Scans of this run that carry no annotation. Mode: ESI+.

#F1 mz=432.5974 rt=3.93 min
111.0749 10
124.0847 11
125.0673 9
133.0881 100
134.8997 7
168.1415 10
175.0292 7
177.1109 20
187.0656 9
203.0561 11
209.1050 9
214.0578 10
221.1373 27
236.1370 9
239.1484 9
249.1600 7
252.9036 8
329.6694 15
332.1972 12
369.2303 7
371.2313 8
402.0486 10

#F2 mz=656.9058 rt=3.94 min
102.0687 9
112.0510 7
113.0658 9
124.0840 26
131.0749 8
133.0871 100
136.9215 8
144.0764 7
155.0214 7
174.0732 6
175.0979 10
177.1155 62
178.1127 6
221.1382 6
239.1615 8
283.1529 6
395.1496 6
396.2187 7
446.1988 7
501.3307 7
583.2123 9
655.3500 7

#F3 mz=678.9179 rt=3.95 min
102.0686 5
124.0798 5
133.0868 100
134.0874 5
144.0777 9
146.0945 5
166.0888 4
175.0955 10
177.1123 49
178.1159 7
199.1234 5
221.1382 15
245.1369 5
265.1654 13
309.1888 5

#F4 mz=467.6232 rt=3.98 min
116.1070 12
124.0769 15
131.0704 20
133.0856 100
133.1375 24
155.1006 18
177.1149 66
189.1091 14
216.1240 12
221.1397 26
236.0633 14
249.0562 12
260.0630 11
306.2041 11
312.2173 13
316.1348 13
330.1960 12
349.1850 13
363.2068 13
378.1748 14
393.1983 24
437.2636 17

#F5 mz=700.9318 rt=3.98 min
97.0640 9
117.0964 9
118.0815 8
124.0777 10
133.0874 70
146.0946 8
155.1047 9
177.1112 100
178.1173 7
190.1208 16
203.1279 9
221.1404 20
243.1564 7
265.1668 12
266.1679 7
274.1856 10
415.2589 7
485.2983 10
511.0999 9
537.3256 8
605.9555 9
644.0154 60

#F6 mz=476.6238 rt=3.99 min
102.0687 18
120.0803 4
124.0826 18
131.0695 5
133.0862 100
135.0925 8
139.0549 5
144.0757 10
146.0929 10
155.1008 5
159.0990 5
177.1140 31
178.1167 11
196.0922 7
264.1298 4
285.1627 4
291.1391 4
331.1568 5
353.1837 4
400.9874 4

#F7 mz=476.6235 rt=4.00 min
95.0535 15
97.0424 18
102.0683 59
110.0435 15
124.0815 44
131.0611 18
133.0871 58
134.0918 16
144.0810 17
155.1060 15
166.0766 18
175.0974 13
177.1127 100
180.1228 15
195.0043 17
221.1424 12
235.1500 14
264.1439 15
302.8837 12
383.0827 12
435.2216 13
438.2265 12

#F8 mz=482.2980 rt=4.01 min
102.0657 21
117.0942 26
124.0859 40
131.0703 42
133.0865 100
144.0853 21
147.1039 17
175.0984 32
177.1159 72
180.1248 21
193.0668 25
201.0138 22
221.1400 23
233.0778 18
243.1464 19
283.1725 17
309.1602 17
322.7402 18
328.1683 25
381.6980 18
464.5556 19
479.2366 17

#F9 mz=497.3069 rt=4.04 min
101.0173 14
103.0488 15
111.0827 11
131.0700 19
133.0862 100
134.0922 10
139.0527 11
170.0197 16
174.0752 10
177.1139 16
177.2277 11
189.0805 13
196.1015 11
199.1334 16
226.0891 13
227.1041 10
241.1084 9
249.1057 10
253.1582 10
290.9637 9
391.4332 9
413.2052 12

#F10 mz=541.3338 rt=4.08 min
102.0688 10
117.0928 11
124.0836 10
131.0722 14
133.0857 100
134.0884 11
144.0759 17
146.0960 7
155.0985 11
168.1076 11
177.1118 69
188.1051 8
196.0918 7
221.1409 13
265.1615 11
283.1702 9
287.1572 6
309.1902 9
349.1801 6
375.1916 6
437.2382 6
481.2588 10

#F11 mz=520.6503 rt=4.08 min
102.0701 11
103.0764 11
122.1046 12
123.0361 13
124.0812 19
133.0858 100
133.1352 10
135.1292 9
170.0255 9
174.0687 16
177.1127 49
189.0392 9
193.0383 9
221.1363 13
228.9735 9
260.0880 10
272.0901 12
277.0976 12
281.2081 11
406.2137 10
466.2437 12
469.2668 12

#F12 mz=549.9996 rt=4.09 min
102.0678 15
111.0784 5
113.0604 8
124.0816 10
133.0866 100
134.0953 5
135.0886 5
146.0928 7
155.0980 11
175.1013 4
177.1122 51
178.1101 6
221.1422 13
239.1527 7
283.1723 7
548.0461 4

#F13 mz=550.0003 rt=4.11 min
102.0698 24
117.0936 4
124.0876 7
131.0728 9
133.0860 100
144.0761 4
166.0901 5
177.1133 41
178.1137 4
221.1424 7
222.1495 4
251.0928 4
374.1665 5
437.2307 5

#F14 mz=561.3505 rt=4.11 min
102.0718 10
124.0757 7
129.0529 7
133.0861 100
134.0908 17
144.0772 8
146.0914 7
152.0725 7
155.1033 12
177.1122 84
178.1151 15
210.1201 11
219.1283 7
221.1434 31
232.1270 14
265.1622 10
283.1733 8
309.1831 12
336.1562 7
347.1692 9
418.6654 7
558.3108 8

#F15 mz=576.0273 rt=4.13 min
102.0697 21
115.0752 8
117.0932 12
133.0863 100
144.0541 9
144.0779 11
146.0953 21
155.1015 7
175.0972 16
177.1137 33
178.1195 14
221.1368 10
222.1397 8
240.1173 8
263.1422 9
349.1792 8
445.9933 9
452.4619 9
481.8944 7
525.2863 8
555.2722 7
555.3283 8

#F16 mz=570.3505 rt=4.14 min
102.0578 21
102.0713 19
124.0842 20
131.0741 17
133.0877 100
134.0834 15
144.0788 32
166.0849 27
168.1074 39
177.1179 21
179.1312 19
196.0978 17
221.1433 38
265.1618 25
275.1474 21
283.1741 19
300.1917 17
338.1282 18
349.1823 21
375.2038 20
381.7032 15
451.0020 15

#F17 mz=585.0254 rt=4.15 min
124.0796 16
133.0866 100
134.1092 12
146.0984 23
155.1014 11
166.0921 16
177.1151 66
178.1134 9
179.1180 13
180.1021 12
188.1064 10
196.0921 9
197.1198 11
199.1295 9
221.1379 16
273.1393 12
309.1921 16
393.0326 9
393.2130 9
523.2640 11
544.0560 12
558.0278 33

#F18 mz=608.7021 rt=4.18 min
102.0685 20
113.0619 12
117.0927 6
124.0794 28
125.0840 7
131.0670 19
133.0868 100
134.0884 13
144.0778 7
177.1139 59
188.0999 7
219.1238 11
221.1423 16
222.1372 6
243.9269 6
265.1684 10
266.1777 6
309.1888 14
435.2183 7
523.1057 8
526.2872 6
559.7977 6

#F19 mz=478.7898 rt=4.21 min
118.0011 7
133.0878 100
142.0508 8
159.1015 16
177.1127 40
178.1141 8
192.9623 8
195.0039 9
197.1225 6
199.1250 7
218.1059 7
221.1360 7
231.0562 9
238.1213 10
251.0827 10
265.1600 6
307.1619 7
328.9184 6
403.1979 7
409.2866 7
409.3443 6
451.2067 7

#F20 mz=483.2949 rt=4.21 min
113.0554 8
124.0796 12
133.0851 100
146.0955 14
152.0615 10
155.0991 9
159.1172 8
167.0886 8
175.0952 17
177.1131 32
220.9326 8
239.0182 8
251.0792 12
259.1212 9
277.9325 10
287.1109 12
321.1161 8
426.2281 9
443.1498 8
448.2790 10
448.7595 9
468.2434 8

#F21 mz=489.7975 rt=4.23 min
95.0473 14
102.0667 20
111.0731 11
121.0698 11
124.0790 34
133.0878 100
134.0798 11
134.1703 15
135.0297 12
139.0523 14
144.0739 11
157.0852 14
174.0747 13
177.1122 77
213.0848 10
219.1007 11
233.1102 20
266.9680 10
286.9489 11
292.1416 14
349.1934 10
441.7315 11

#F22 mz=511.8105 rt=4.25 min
102.0684 31
124.0781 14
131.0699 9
133.0869 100
139.0873 6
144.0782 6
155.1024 7
159.1006 7
166.0880 12
175.0986 8
177.1132 47
190.1221 6
196.1228 7
221.1373 8
222.1444 6
239.1550 14
252.8723 6
261.1317 6
266.1649 7
276.1544 7
393.2031 6
441.2340 6

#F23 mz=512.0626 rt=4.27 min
102.0682 58
111.0738 20
133.0887 100
144.0768 24
152.0577 16
177.1119 50
178.1186 14
205.0870 19
207.1001 13
207.9249 12
221.1369 43
231.0264 13
234.9300 12
265.1717 32
310.9869 13
319.1484 12
345.1071 13
346.9172 19
394.2161 23
414.1846 12
440.2315 12
463.2548 13

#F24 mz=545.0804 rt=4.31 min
102.0672 33
111.0771 12
124.0824 25
133.0856 100
134.0909 13
146.0946 27
151.0914 9
166.0916 10
175.1005 10
177.1148 56
180.9779 10
190.1209 11
191.7769 12
221.1426 13
283.1781 11
287.1454 12
380.9610 12
383.2122 12
384.1984 10
415.2896 10
461.2777 9
542.6394 10

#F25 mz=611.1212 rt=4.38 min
102.0682 38
111.0753 9
115.0717 6
124.0810 23
131.0682 8
133.0856 100
134.0890 6
146.0946 12
152.0624 6
155.0987 9
166.0905 8
168.1039 10
175.0966 18
177.1120 51
178.1193 6
196.0892 7
212.1376 8
221.1392 18
239.1508 6
265.1638 11
419.2295 6
437.2336 6

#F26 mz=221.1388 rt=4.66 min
133.1005 13
140.9972 15
143.0793 5
164.1072 16
183.0301 8
190.9947 14
207.0316 100
208.0335 15
219.1950 12

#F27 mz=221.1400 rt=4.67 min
107.0720 9
143.0000 8
158.9510 16
160.9932 5
164.0934 16
186.9422 20
190.9983 22
194.1154 11
197.0430 16
199.0692 9
203.0241 8
204.1044 18
205.0732 8
207.0301 100
209.0127 25
210.0103 7
216.9971 6

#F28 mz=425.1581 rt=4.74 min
105.0716 10
113.0711 8
155.0596 6
156.0790 5
156.1415 6
197.1303 6
201.1668 5
203.0276 7
203.1494 7
215.0176 6
237.0679 6
271.2055 5
292.0630 5
294.2648 6
295.1918 6
304.1922 5
305.1013 7
331.2118 5
371.2480 5
376.1881 6
393.2153 7
425.1567 100

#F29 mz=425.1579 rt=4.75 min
97.0788 7
113.0648 5
115.0912 10
117.0689 7
119.0515 12
122.0623 8
129.0681 13
152.8886 6
154.0413 7
167.9918 6
178.0804 6
221.0844 6
230.9795 8
251.1022 6
272.2048 7
275.0952 10
324.2332 6
325.2284 6
358.2072 6
374.4304 5
407.3188 7
425.1584 100

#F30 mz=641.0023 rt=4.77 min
102.0695 44
110.0714 26
116.0698 56
118.0932 20
119.0800 17
124.0795 23
131.0670 22
133.0860 100
144.0748 18
175.0941 18
177.1163 57
199.1248 22
219.9118 18
243.1566 17
290.8070 23
306.0987 18
309.2035 25
425.1653 23
602.0329 93
603.0222 21
626.8613 23
639.3621 29

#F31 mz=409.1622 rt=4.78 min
110.0862 13
179.0852 10
189.0461 8
195.1199 9
206.0864 9
209.1380 22
229.0417 10
259.0305 20
260.1671 9
263.0829 26
281.0911 12
289.0992 9
289.1486 10
291.0701 16
306.0952 11
316.0337 10
323.2335 10
324.2285 9
342.2433 10
349.1895 9
360.7436 13
409.1642 100

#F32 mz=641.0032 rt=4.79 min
102.0677 20
107.0501 24
124.0785 28
133.0859 98
136.0807 21
146.0924 18
147.1016 31
175.0928 20
177.1130 44
213.0385 21
214.7743 24
314.8212 23
337.1877 21
409.1578 32
414.2749 19
506.4835 20
537.2803 20
544.4058 19
549.1437 20
602.0203 100
613.1497 18
619.6638 18

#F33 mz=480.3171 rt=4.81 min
96.0441 13
114.0552 11
115.0885 12
116.0491 12
117.0727 15
126.0574 25
127.0406 11
131.0267 11
144.0667 100
145.0738 24
201.1139 11
217.1946 16
226.2157 28
292.2300 11
304.2259 25
310.2397 26
311.2393 19
322.2400 69
323.2737 12
354.2604 13
433.2590 12
435.0815 14

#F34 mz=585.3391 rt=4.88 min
115.0303 6
123.1166 21
124.0782 5
133.0500 8
133.0876 5
139.0523 5
159.0638 6
184.2054 7
187.1508 8
190.1167 8
202.1109 23
216.1247 100
217.1291 13
242.1412 10
324.2129 30
350.1762 6
371.2183 60
372.2188 9
397.2313 12
558.0101 14
559.0002 6
585.3335 30

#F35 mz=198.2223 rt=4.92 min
95.0857 8
107.1218 5
131.0022 11
184.1405 11
198.2237 100

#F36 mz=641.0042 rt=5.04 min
109.0336 17
134.0883 11
177.1119 21
219.1224 9
243.1448 14
253.1515 11
337.9970 13
341.1271 13
345.1630 13
409.1627 100
410.1699 23
411.1783 15
451.1120 10
497.2325 10
535.7406 10
540.0123 14
545.1416 11
588.2134 10
602.0220 55
603.0175 11
622.0365 15
640.9988 14

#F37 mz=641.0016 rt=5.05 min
133.0881 45
135.0851 18
168.0575 19
196.0863 18
207.1319 15
214.1545 18
258.0776 16
270.0925 15
333.6806 25
370.1997 19
409.1637 100
410.1659 44
411.1680 26
438.2097 15
458.1197 22
474.7088 16
519.2282 16
563.0507 16
602.0142 55
603.0234 21
622.0347 21
631.2957 16

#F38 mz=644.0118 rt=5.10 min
195.0741 17
217.1500 42
254.1781 100
255.1761 20
256.1292 54
259.1643 15
264.0949 18
272.1909 17
274.1349 15
282.1125 25
317.1798 16
323.1963 14
341.2053 19
392.2201 21
410.2269 25
421.1421 15
428.2277 39
547.3343 16
602.0307 27
608.3685 18
639.9703 18
644.0135 29

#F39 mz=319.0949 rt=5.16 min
147.1192 30
148.0240 62
149.0240 30
152.1054 18
165.1608 10
176.0159 10
182.0064 40
183.0159 23
184.0826 13
190.0457 18
191.1747 17
207.9498 15
210.0072 42
218.0647 100
218.9931 10
219.0739 16
219.1746 26
225.1275 12
243.2242 10
254.1992 17
275.0757 17
277.1571 14

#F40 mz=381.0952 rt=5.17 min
101.0580 34
105.0367 14
115.0296 15
119.0546 22
125.0414 14
127.0446 17
150.0227 17
151.0331 100
163.0043 16
171.0484 29
191.0623 41
210.1642 13
229.1102 13
235.0406 13
245.8192 13
278.2204 13
283.0440 12
298.9768 12
300.0955 14
332.1691 14
376.1998 14
378.1883 12

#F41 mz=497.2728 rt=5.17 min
113.0575 9
165.9754 7
232.0259 6
251.1247 7
259.1828 7
275.1678 6
277.0569 7
277.9690 6
280.1024 7
290.0096 6
314.2185 7
321.2375 8
325.1534 6
330.0771 7
333.1072 6
341.0807 12
342.2461 6
351.2101 7
367.1404 6
389.2079 9
459.2510 6
497.2690 100

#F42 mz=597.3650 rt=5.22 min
129.0667 15
144.0795 11
145.0853 7
194.0093 22
334.2557 25
335.2597 7
336.2055 6
336.2712 100
337.2715 27
338.2693 7
363.2644 6
363.2821 8
391.2729 60
392.2830 9
464.3276 23
465.3326 10
479.2953 15
480.2999 8
492.3225 37
493.3301 6
579.3398 7
597.3599 10

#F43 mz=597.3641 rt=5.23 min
129.0684 11
258.1163 12
275.1134 6
322.2082 7
331.2019 8
334.2242 8
334.2526 29
335.2585 8
336.2712 97
337.2739 24
363.2783 17
374.2582 7
391.2740 100
392.2745 26
393.2851 10
464.3261 29
465.3282 18
474.3136 8
479.2893 25
492.3253 51
493.3345 7
494.3283 8

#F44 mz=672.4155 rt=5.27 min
115.0942 28
133.1019 22
157.0641 15
159.1139 52
217.1526 46
254.2103 38
255.2175 17
256.1331 21
264.1960 24
274.1357 24
282.2055 100
283.2130 27
333.2266 41
334.2131 19
351.2220 34
351.2996 16
387.3162 53
388.3211 24
403.2338 14
420.2498 45
428.2690 23
438.2599 26

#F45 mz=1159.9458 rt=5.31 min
369.3112 12
387.3225 100
388.3275 23

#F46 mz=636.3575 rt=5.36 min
297.1841 1
326.6612 2
327.1633 2
378.1862 1
394.1942 2
424.2045 11
425.2045 2
427.2068 2
477.2809 1
478.2608 2
505.2585 5
523.2695 25
524.2761 6
525.2689 3
539.2340 2
574.3192 1
592.3234 2
606.3405 2
618.3480 2
619.3513 2
622.0239 1
636.3526 100

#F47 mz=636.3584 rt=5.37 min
102.0685 2
134.0250 2
227.0965 2
281.1664 2
326.6651 3
327.1709 2
327.6700 2
340.1457 2
340.1889 3
378.1975 2
406.1886 2
424.2015 11
453.2005 2
461.2511 3
477.2695 5
505.2634 5
523.2708 24
524.2768 7
525.2798 2
537.3025 2
592.3368 2
636.3554 100

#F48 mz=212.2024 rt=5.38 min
102.0896 9
114.0943 8
130.1242 100
131.1247 12
151.0981 7
155.0049 7
155.9764 7
169.0732 9
193.1360 6

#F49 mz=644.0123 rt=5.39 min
98.0986 25
130.0586 20
155.1423 23
158.9272 20
189.0560 17
201.1360 25
202.9473 20
231.1737 33
238.1792 100
291.1025 20
301.9486 18
307.1996 27
321.9464 23
342.1284 24
366.2310 23
394.2193 40
395.2344 21
431.2878 21
433.1034 22
582.3238 22
602.0170 27
644.0125 39

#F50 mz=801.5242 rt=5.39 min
115.0865 32
116.0913 5
157.0986 5
333.2906 5
351.3000 15
352.3008 6
369.3124 40
370.3100 10
371.3098 4
387.3235 100
388.3272 26
389.3270 4

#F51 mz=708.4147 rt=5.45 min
155.0322 2
187.1092 1
225.0933 1
231.1679 2
330.1406 1
338.6547 3
355.2552 1
409.1584 2
449.0063 1
478.2533 3
479.2544 2
496.2685 2
549.3220 3
551.2999 2
577.3166 1
595.3318 20
596.3403 9
680.3497 2
682.3600 1
690.4058 3
706.3830 1
708.4150 100

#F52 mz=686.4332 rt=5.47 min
147.0778 12
157.0618 14
187.1097 21
231.1723 31
254.2140 31
256.1301 33
257.1379 10
264.1970 27
274.1412 14
282.2085 100
283.2116 22
333.2173 38
351.2298 36
402.2374 15
405.2381 11
420.2530 29
421.2540 17
428.2753 10
438.2654 45
439.2678 14
456.2727 19
537.3342 26

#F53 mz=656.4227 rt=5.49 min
153.0646 14
155.1418 9
157.0620 9
159.1136 10
173.1290 19
201.1228 14
217.1527 10
222.0865 10
238.1806 100
239.1840 25
240.1026 9
245.1874 11
264.1964 23
265.2017 11
270.1450 14
307.2026 52
308.2061 14
325.2147 10
333.2140 12
351.2271 8
376.2213 25
394.2366 15

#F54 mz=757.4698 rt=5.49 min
187.1096 42
210.1810 28
231.1697 71
238.1795 49
256.1309 48
274.1398 29
297.2157 29
307.1999 41
318.2003 26
325.2107 92
326.2129 43
376.2249 51
394.2357 78
405.2361 83
412.2448 80
465.3155 26
483.3123 26
493.3040 76
511.3002 38
642.4045 38
643.4263 27
757.4692 100

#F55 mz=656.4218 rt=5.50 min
102.0724 14
147.0768 13
155.1462 13
159.1178 11
167.1497 13
173.1278 21
175.0730 18
177.0886 11
201.1201 17
238.1819 100
240.1030 20
245.1883 31
265.1943 21
267.1478 13
288.1564 12
307.2064 40
332.1935 12
366.2089 13
394.2259 28
396.2990 11
431.2026 11
576.3603 11

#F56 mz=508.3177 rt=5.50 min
143.0423 4
168.0835 6
182.0592 7
348.2688 100
349.2739 32
350.2798 6
360.2696 5
374.2512 8
375.2735 8
376.2688 4
377.2928 7
386.2486 5
491.2880 21
492.2839 6

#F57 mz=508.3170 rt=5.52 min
266.2098 5
334.2515 5
348.2697 100
349.2726 33
360.2552 6
374.2455 5
375.2787 20
376.2823 6
377.2889 9
386.2463 9
403.2640 4
474.2766 4
491.2937 17
492.2965 5
508.3141 5

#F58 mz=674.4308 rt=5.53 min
159.1117 36
173.1302 30
217.1554 41
238.1827 26
244.1861 24
254.1739 100
256.1258 40
256.1930 44
256.2265 39
266.2140 40
270.1439 40
272.1878 31
284.2214 89
300.1217 25
323.1960 42
325.2138 29
335.2335 58
341.2016 24
404.2533 29
410.2263 26
412.2437 29
422.2625 28

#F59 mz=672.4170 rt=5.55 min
159.1132 49
175.0728 27
201.1241 17
213.0920 17
231.1719 17
245.1819 20
254.1778 32
255.1833 19
256.1308 27
270.1428 19
270.2068 100
321.2175 26
323.1964 25
339.2311 57
341.2069 24
390.2368 21
405.2279 16
408.2533 56
426.2597 64
428.2361 19
444.2682 19
525.3244 18

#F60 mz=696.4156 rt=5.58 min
159.1198 5
187.1066 4
207.1766 6
256.1354 5
290.2143 9
308.2202 4
349.2499 4
354.1885 4
377.2363 4
420.2446 5
446.2740 6
464.2762 4
484.2652 8
537.3278 4
580.3225 3
581.3345 5
583.3295 29
690.3926 8
692.4040 4
693.4190 8
694.3972 8
696.4133 100

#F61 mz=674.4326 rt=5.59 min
157.0624 44
159.1150 36
160.1191 13
187.1079 25
210.1252 16
231.1699 37
256.1303 29
264.1994 16
265.2037 19
266.2015 19
270.2065 100
271.2095 14
274.1418 17
321.2165 63
337.1032 15
339.2292 42
353.6897 29
354.1972 16
390.2416 18
408.2494 54
426.2618 61
427.2580 15

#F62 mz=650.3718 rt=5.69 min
152.0573 2
325.2754 2
326.1650 3
337.1059 3
339.6748 4
340.1113 2
340.6780 2
341.6840 2
351.2206 2
413.2016 4
439.2181 1
452.2363 12
453.2476 2
505.3015 3
533.3046 2
551.3094 24
552.3025 11
588.3384 4
606.3434 3
632.3679 3
647.7283 1
650.3759 100

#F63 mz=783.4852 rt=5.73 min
187.1092 29
231.1708 47
256.1285 55
264.1949 54
265.1969 18
274.1407 26
282.2089 19
333.2195 23
351.2263 43
387.2232 22
402.2400 30
405.2347 44
420.2483 76
438.2573 36
509.3318 17
519.3171 32
520.3032 25
537.3275 46
650.4117 21
668.4196 27
669.4210 16
783.4816 100

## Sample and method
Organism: Trachymyrmex septentrionalis fungus garden (with Leucoagaricus fungus)
MS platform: maXis
Study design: Fungus gardens of the ant Trachymyrmex septentrionalis were collected from colonies at several sites and extracted with dichloromethane-methanol. The study is a survey of fungus garden chemistry by LC-MS/MS, with solvent blanks and standard mixes as controls.
Sample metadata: latitude and longitude as deposited: 34.58 N, 78.45 W; method: UPLC C18 reversed phase, maXis Q-TOF, ESI positive; setting: North Carolina (colony collection site); material: fungus garden; health: healthy; extract: dichloromethane-methanol 2:1
Project: Fungus-growing T. septentrionalis Gardens Extracts LC-MS/MS
